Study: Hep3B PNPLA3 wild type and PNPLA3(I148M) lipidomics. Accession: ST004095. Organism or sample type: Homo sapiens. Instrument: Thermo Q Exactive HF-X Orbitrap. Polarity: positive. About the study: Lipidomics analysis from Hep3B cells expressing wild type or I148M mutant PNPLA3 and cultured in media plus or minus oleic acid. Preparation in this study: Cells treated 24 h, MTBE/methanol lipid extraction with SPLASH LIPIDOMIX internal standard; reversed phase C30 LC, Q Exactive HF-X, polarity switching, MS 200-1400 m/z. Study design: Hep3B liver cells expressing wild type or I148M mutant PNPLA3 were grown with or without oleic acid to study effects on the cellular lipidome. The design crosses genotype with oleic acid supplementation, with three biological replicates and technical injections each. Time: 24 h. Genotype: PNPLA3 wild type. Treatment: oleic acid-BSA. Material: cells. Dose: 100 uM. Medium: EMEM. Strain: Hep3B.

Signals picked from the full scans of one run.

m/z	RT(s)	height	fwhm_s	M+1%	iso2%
1667.559	1339	1.1e6	4	129	69
593.588	1339	1.0e6	8	52	-
743.678	1339	9.4e5	184	-	-
746.563	1339	8.3e5	183	-	-
1044.953	1340	8.6e6	5	82	31
1040.956	1340	4.9e6	13	-	-
1959.820	1340	2.4e6	4	144	-
658.596	1340	1.5e6	191	-	-
605.549	1340	1.2e6	8	-	-
732.550	1340	7.0e5	185	-	-
708.609	1340	6.4e5	184	-	-
716.631	1340	6.2e5	21	-	-
867.858	1341	1.5e6	4	-	-
866.853	1341	1.5e6	6	-	-
1027.912	1341	1.2e6	169	-	-
1005.858	1341	1.0e6	21	-	-
661.614	1341	8.6e5	7	-	-
774.712	1342	8.5e6	4	61	19
383.367	1342	4.0e6	6	32	-
1427.329	1342	2.3e6	4	81	43
1363.296	1342	2.2e6	6	97	60
670.650	1343	6.2e6	5	55	12
1306.238	1343	4.5e6	4	93	48
1328.220	1343	2.8e6	5	95	63
1980.838	1343	1.4e6	4	150	106
257.226	1343	1.2e6	4	-	-
1615.525	1343	1.0e6	6	117	-
273.185	1343	1.0e6	30	-	-
259.242	1343	7.3e5	4	-	-
215.179	1343	6.5e5	4	-	-
219.650	1343	6.3e5	4	-	-
1641.543	1344	2.4e6	5	129	73
243.211	1344	1.4e6	4	-	-
1646.497	1344	1.2e6	6	79	51
800.728	1344	1.2e6	5	69	-
672.526	1344	6.7e5	179	-	-
1009.856	1345	5.8e6	11	64	33
723.601	1345	5.7e6	204	-	-
603.534	1345	4.0e6	5	46	-
1959.820	1345	2.6e6	5	126	108
